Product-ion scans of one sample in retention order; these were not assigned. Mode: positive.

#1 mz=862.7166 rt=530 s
{"data": [[545.4540,53],[547.4727,98],[549.4849,20],[563.4677,13],[573.4857,155],[575.4958,105],[576.5101,11],[577.5128,14],[591.4995,10],[601.5172,22],[603.5331,14],[809.6940,20],[827.7101,212],[845.7220,52],[862.7195,999]]}

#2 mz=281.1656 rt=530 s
{"data": [[149.0231,420],[150.0262,847],[151.0280,999],[206.0910,70],[207.0912,160],[281.1652,227]]}

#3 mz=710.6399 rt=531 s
{"data": [[59.0629,418],[60.0658,90],[381.3003,88],[382.2972,145],[382.3138,103],[409.3144,104],[409.3383,309],[410.3312,999],[411.3386,846],[437.3655,103],[438.3604,88],[438.3734,122],[439.3760,163],[465.3896,76],[466.3919,54],[492.4163,44],[520.4471,46],[521.4527,80],[549.4664,70],[576.4941,144],[576.5171,72],[577.5043,335],[603.5559,98],[604.5174,148],[605.5422,549],[605.5713,49],[615.6287,62],[633.5543,105],[633.5792,132],[633.6400,350],[634.6288,69],[651.6454,153],[675.5662,91],[675.6016,85],[693.5983,139],[708.3420,107]]}

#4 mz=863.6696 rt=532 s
{"data": [[545.4546,98],[546.4629,188],[547.4734,121],[548.4767,276],[573.4877,214],[574.4917,461],[575.5047,158],[576.5057,344],[602.5298,81],[810.7137,73],[828.7151,999],[846.7340,221]]}

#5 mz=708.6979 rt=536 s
{"data": [[59.0630,99],[409.3307,999],[603.5347,578],[632.6324,41]]}

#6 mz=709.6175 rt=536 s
{"data": [[59.0626,91],[409.3308,419],[410.3349,497],[438.3715,23],[603.5377,54],[604.5387,448],[632.6331,48],[633.6396,33],[692.5978,22],[709.6192,999]]}

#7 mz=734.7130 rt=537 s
{"data": [[59.0617,51],[184.0729,278],[343.2941,17],[369.3580,25],[381.3049,50],[409.3287,130],[435.3506,190],[437.3605,155],[463.3789,382],[465.3941,48],[489.3981,21],[491.4120,185],[493.4253,30],[517.4168,26],[519.4401,184],[545.4601,36],[547.4702,307],[549.4883,29],[573.4795,44],[575.5001,34],[601.5098,106],[615.6289,31],[629.5469,58],[633.6358,102],[657.5574,25],[674.6354,27],[676.6686,27],[699.5930,40],[699.6208,85],[699.6486,36],[717.5848,24],[717.6403,25],[732.1915,20],[732.2931,51],[732.3127,27],[734.7114,999]]}

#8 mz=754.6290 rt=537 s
{"data": [[613.5089,55],[672.6280,999],[754.6315,757]]}

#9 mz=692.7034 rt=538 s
{"data": [[59.0623,79],[301.1408,179],[302.1441,148],[339.2846,26],[341.3040,49],[369.3426,79],[391.3250,44],[413.2658,359],[414.2690,617],[577.5195,359],[657.5778,106],[674.6671,60],[675.5912,64],[692.6958,999]]}

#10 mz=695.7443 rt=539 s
{"data": [[311.2580,75],[312.2602,62],[339.2898,59],[340.2925,62],[395.3516,53],[396.3538,76],[423.3850,102],[424.3871,159],[580.5347,56],[660.6008,999],[678.6108,74]]}

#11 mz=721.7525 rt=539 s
{"data": [[311.2580,50],[339.2896,235],[340.2933,209],[421.3688,183],[422.3716,281],[449.4011,50],[450.4015,87],[686.6172,999],[704.6277,170]]}

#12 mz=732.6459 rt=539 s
{"data": [[184.0722,999],[327.2953,42],[343.3062,43],[355.3135,40],[367.3274,96],[377.3077,97],[391.3163,46],[395.3593,69],[409.3256,133],[411.3434,55],[445.3661,106],[463.3812,46],[547.3425,99],[591.5309,106],[591.5479,90],[697.6090,624],[715.5845,199],[715.6224,401],[725.6066,182],[730.2346,42]]}

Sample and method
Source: Homo sapiens
Dose: 200 µM oleate for 24 h
Genotype: PPP1R3B knockdown (shRNA)
Treatment: BSA-oleate
Medium: delipidated serum DMEM
Material: HuH-7_Lok liver cell line cells
Strain: HuH-7_Lok
Data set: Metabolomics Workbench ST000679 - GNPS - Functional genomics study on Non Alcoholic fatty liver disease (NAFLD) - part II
